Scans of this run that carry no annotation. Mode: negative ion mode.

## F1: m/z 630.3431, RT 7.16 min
```
142.048:11
175.020:11
243.030:22
272.949:11
294.948:11
340.169:11
365.063:22
467.004:22
540.180:22
540.219:22
568.299:11
586.290:11
612.294:11
630.352:100
```

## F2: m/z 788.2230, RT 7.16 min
```
78.953:6
242.275:6
243.028:100
540.046:6
612.315:6
630.345:17
630.363:11
631.326:6
758.398:6
788.234:22
```

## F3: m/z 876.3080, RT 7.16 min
```
87.009:2
243.019:5
290.089:4
488.598:2
631.093:2
711.924:2
788.167:2
788.191:2
788.353:2
816.990:2
873.559:4
876.302:100
```

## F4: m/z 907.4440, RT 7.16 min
```
876.289:48
907.450:100
```

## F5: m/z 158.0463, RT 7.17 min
```
59.017:100
```

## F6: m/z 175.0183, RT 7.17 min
```
59.014:100
68.993:33
111.006:33
```

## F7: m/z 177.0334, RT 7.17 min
```
57.033:50
59.016:100
76.969:50
94.980:50
```

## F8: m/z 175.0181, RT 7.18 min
```
59.014:100
88.040:100
```

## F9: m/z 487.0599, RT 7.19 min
```
78.958:27
96.011:3
179.047:3
242.997:3
243.028:100
299.087:3
342.152:3
```

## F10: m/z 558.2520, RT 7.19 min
```
78.956:3
96.974:4
128.036:12
146.051:3
192.984:3
201.096:6
201.110:6
211.011:3
243.026:13
272.961:3
346.051:16
411.200:3
429.201:36
558.252:100
```

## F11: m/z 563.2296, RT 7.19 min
```
146.046:9
282.075:19
319.026:14
323.024:14
384.971:14
399.166:67
429.193:14
429.219:29
443.164:14
443.187:42
519.190:14
519.209:29
558.238:50
563.223:100
```

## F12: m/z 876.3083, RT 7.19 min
```
202.078:1
290.084:3
299.089:1
342.141:1
399.152:2
399.171:1
429.207:1
443.199:2
466.142:1
519.203:2
558.225:1
563.216:3
563.246:2
876.306:100
```

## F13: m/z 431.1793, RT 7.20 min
```
78.961:100
96.007:33
128.039:33
171.004:33
175.012:33
210.084:33
215.049:33
243.023:33
281.118:33
293.124:100
302.074:33
396.106:33
413.171:33
431.174:33
```

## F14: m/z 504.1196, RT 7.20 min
```
78.963:21
128.036:11
243.028:100
244.021:11
260.090:21
293.117:11
```

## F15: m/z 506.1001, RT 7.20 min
```
105.996:16
123.058:32
128.036:74
143.046:16
153.065:16
171.086:16
201.029:32
215.066:24
224.068:100
249.065:32
254.081:24
256.034:24
272.084:24
304.060:24
```

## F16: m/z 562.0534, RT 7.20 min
```
128.033:12
143.046:6
149.036:6
167.041:6
171.073:6
175.014:12
180.077:6
224.064:6
230.984:6
318.021:100
384.982:12
442.197:12
447.214:12
448.004:12
```

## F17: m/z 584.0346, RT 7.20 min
```
78.959:29
142.048:10
199.016:19
230.984:19
243.023:100
296.030:10
300.959:10
318.018:100
323.027:10
332.933:10
419.968:39
424.962:10
540.203:56
540.216:29
```

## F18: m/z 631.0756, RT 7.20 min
```
110.041:40
243.034:100
294.931:20
304.040:40
318.011:40
365.073:60
467.001:40
467.019:40
467.034:20
498.010:20
520.026:40
584.203:20
584.237:40
613.254:20
```

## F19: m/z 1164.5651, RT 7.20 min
```
243.034:8
365.079:3
584.247:3
631.075:3
631.333:3
1146.977:3
1160.891:3
1164.551:100
```

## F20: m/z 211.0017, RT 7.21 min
```
78.958:100
```

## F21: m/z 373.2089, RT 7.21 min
```
59.010:50
125.050:50
145.097:50
146.046:50
166.082:50
224.075:50
339.128:100
373.205:50
```

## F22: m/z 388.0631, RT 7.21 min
```
78.956:55
96.963:18
111.021:18
114.016:18
114.998:18
128.034:73
130.084:37
133.009:18
166.981:100
225.130:55
228.121:37
241.115:73
243.034:37
300.048:73
```

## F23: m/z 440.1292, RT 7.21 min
```
78.959:51
128.040:34
136.040:17
156.063:34
166.970:17
174.038:17
175.048:17
220.082:17
243.026:17
293.081:34
311.093:100
396.142:68
422.128:51
440.125:85
```

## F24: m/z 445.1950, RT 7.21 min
```
127.049:33
141.066:33
145.056:33
166.089:33
179.041:33
211.003:33
243.021:33
267.098:33
282.099:33
311.088:67
326.100:33
329.185:33
396.142:100
445.195:67
```

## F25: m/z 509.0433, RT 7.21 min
```
78.958:11
128.031:2
179.043:2
243.030:100
244.017:2
326.961:4
344.980:11
509.036:2
```

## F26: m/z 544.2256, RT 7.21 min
```
128.036:67
146.049:67
175.012:33
177.040:33
213.084:33
243.023:100
286.142:67
296.035:67
318.008:33
339.071:33
415.199:67
507.142:33
525.307:33
526.216:33
```

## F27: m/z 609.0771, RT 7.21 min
```
78.960:50
96.973:25
110.037:100
211.001:50
243.026:25
304.038:50
318.016:25
322.038:25
343.096:25
365.073:100
400.059:25
429.006:25
498.023:75
544.205:50
```

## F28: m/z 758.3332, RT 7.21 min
```
243.023:3
272.079:3
304.028:3
304.070:3
306.075:7
338.045:10
365.068:3
544.198:7
595.001:3
599.287:3
609.064:3
643.298:7
681.193:7
758.324:100
```

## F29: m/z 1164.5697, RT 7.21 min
```
272.088:2
643.291:2
758.313:7
758.371:2
759.133:2
759.176:2
759.284:2
1160.895:5
1164.570:100
```

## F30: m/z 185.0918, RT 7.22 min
```
42.002:100
82.025:100
113.076:100
```

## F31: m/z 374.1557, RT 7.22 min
```
59.011:50
74.022:50
88.041:50
96.005:50
99.060:100
109.035:50
141.066:100
145.063:100
185.060:100
196.071:100
209.097:100
227.112:100
241.121:100
339.110:100
```

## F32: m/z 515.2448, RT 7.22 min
```
115.004:18
128.037:12
129.066:12
132.033:12
145.095:6
146.048:6
180.114:12
182.094:12
200.097:12
399.230:100
400.208:86
471.225:12
471.265:12
515.243:49
```

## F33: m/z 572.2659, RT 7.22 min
```
128.036:4
134.041:8
243.030:4
255.104:4
273.114:4
315.166:4
399.222:13
400.211:17
426.191:8
471.253:8
515.237:17
554.248:17
554.281:8
572.262:100
```

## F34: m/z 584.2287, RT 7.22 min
```
78.959:20
134.049:10
243.028:49
300.958:20
318.018:74
332.933:20
419.962:20
424.979:20
464.033:20
540.193:100
540.206:30
554.255:20
572.255:40
572.269:30
```

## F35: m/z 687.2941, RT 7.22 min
```
199.008:7
365.079:7
527.254:13
528.223:7
528.242:7
540.190:13
540.203:7
572.249:13
572.276:39
584.223:13
627.980:7
643.259:13
643.287:7
687.287:100
```

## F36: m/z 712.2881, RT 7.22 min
```
447.166:17
461.189:33
491.192:100
491.229:17
509.049:17
572.229:17
668.265:33
680.112:17
682.253:17
687.261:33
687.273:33
687.287:33
710.046:17
```

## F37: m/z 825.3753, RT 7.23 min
```
407.981:2
408.015:2
581.232:2
592.276:2
712.265:2
737.295:4
737.310:2
764.921:2
781.345:23
808.126:10
808.390:2
822.756:2
825.370:100
```

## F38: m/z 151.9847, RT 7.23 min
```
45.995:100
```

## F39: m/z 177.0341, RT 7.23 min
```
76.968:100
```

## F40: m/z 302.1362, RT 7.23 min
```
41.995:33
71.013:33
73.039:67
78.961:67
88.038:67
99.057:33
103.048:33
112.043:67
115.007:100
127.042:33
144.115:67
145.064:100
186.125:67
242.013:67
```

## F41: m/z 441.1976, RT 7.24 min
```
78.956:100
96.956:100
128.036:100
167.043:50
171.009:50
171.044:50
243.021:50
277.993:50
312.092:100
325.083:100
343.086:50
397.161:50
```

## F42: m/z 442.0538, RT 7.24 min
```
78.960:100
96.959:40
143.042:20
243.026:60
326.164:20
344.086:20
363.001:20
398.220:20
```

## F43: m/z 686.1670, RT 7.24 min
```
243.024:100
443.102:100
509.969:100
```

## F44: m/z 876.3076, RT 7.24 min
```
243.028:4
290.091:9
467.317:4
548.112:9
632.195:13
876.302:100
```

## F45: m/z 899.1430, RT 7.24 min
```
540.050:27
632.188:13
734.935:13
802.054:13
855.467:27
855.517:27
876.281:40
876.306:67
877.109:13
877.147:54
877.188:27
899.143:100
```

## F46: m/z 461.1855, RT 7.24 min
```
59.010:50
78.961:100
96.963:100
128.028:50
171.077:50
243.026:50
300.040:50
327.978:50
339.112:50
374.155:50
424.921:100
426.144:100
426.165:50
443.170:100
```

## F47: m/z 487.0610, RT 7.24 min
```
78.959:15
243.028:100
```

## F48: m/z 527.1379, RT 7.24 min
```
78.958:16
96.960:2
154.065:4
211.003:2
243.024:100
244.021:2
265.090:4
283.103:4
283.119:2
346.054:2
408.018:2
```

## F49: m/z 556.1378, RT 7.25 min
```
96.956:21
182.098:21
211.003:21
226.079:32
258.055:21
260.070:53
272.958:32
310.110:32
328.039:53
346.062:32
378.096:42
380.120:42
426.017:42
540.050:100
```

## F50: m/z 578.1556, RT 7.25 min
```
78.958:19
96.958:19
243.010:19
243.024:100
254.014:19
316.114:19
323.027:19
328.923:28
334.111:19
336.971:28
346.054:19
463.970:37
505.979:37
540.053:37
```

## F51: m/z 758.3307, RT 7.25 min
```
96.956:4
272.086:4
304.055:4
338.042:4
392.905:4
408.007:4
454.113:4
527.935:4
540.053:38
643.298:7
660.006:18
681.212:11
715.185:7
758.329:100
```

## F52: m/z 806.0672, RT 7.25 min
```
243.030:7
338.047:3
408.026:3
448.002:10
522.027:3
540.017:3
540.056:37
541.059:3
562.029:10
641.991:7
660.006:7
683.983:7
758.313:7
806.063:100
```

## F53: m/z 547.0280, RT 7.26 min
```
78.960:18
96.967:8
134.041:6
158.921:18
210.993:3
243.026:18
272.961:46
302.993:18
328.044:45
346.054:31
408.004:41
426.023:31
511.010:22
540.046:100
```

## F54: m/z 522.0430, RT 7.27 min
```
78.959:27
96.972:3
134.048:6
158.928:13
174.979:2
192.990:10
254.947:100
272.958:33
328.042:23
408.009:77
426.023:19
```

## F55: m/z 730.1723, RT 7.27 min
```
79.957:4
96.960:70
176.936:2
272.956:2
282.028:2
384.985:10
388.046:8
402.987:19
604.054:4
606.072:70
607.065:4
622.047:4
632.206:100
633.195:18
```

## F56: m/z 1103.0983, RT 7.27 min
```
408.007:1
522.040:2
540.040:11
541.062:1
756.013:1
756.036:1
808.103:9
809.098:1
891.076:4
891.118:1
1067.050:1
1085.072:5
1086.077:1
1103.096:100
```

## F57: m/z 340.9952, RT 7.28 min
```
79.961:3
96.962:100
```

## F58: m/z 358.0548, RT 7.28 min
```
78.958:2
79.961:6
96.660:2
96.963:100
```

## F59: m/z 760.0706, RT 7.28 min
```
328.054:2
346.056:7
408.006:4
426.016:3
540.046:64
541.042:3
558.055:100
559.068:3
638.023:4
```

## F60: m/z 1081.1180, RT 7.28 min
```
346.048:2
426.014:2
522.030:2
540.046:83
541.046:5
541.082:2
558.055:30
559.045:2
578.007:2
675.122:2
1063.055:4
1063.101:5
1063.128:4
1081.104:100
```

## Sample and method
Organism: Homo sapiens
MS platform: ABI Sciex 6600 TripleTOF
Preparation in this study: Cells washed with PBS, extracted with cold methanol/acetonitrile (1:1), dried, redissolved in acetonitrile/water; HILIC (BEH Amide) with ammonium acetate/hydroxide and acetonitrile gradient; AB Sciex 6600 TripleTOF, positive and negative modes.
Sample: material: Cultured cells; strain: PLC/PRF/5 (PLC) hepatocellular carcinoma cell line; genotype: wild type; chromatography: HILIC; ACQUITY UPLC BEH Amide (100 x 2.1mm,1.7um)
Project: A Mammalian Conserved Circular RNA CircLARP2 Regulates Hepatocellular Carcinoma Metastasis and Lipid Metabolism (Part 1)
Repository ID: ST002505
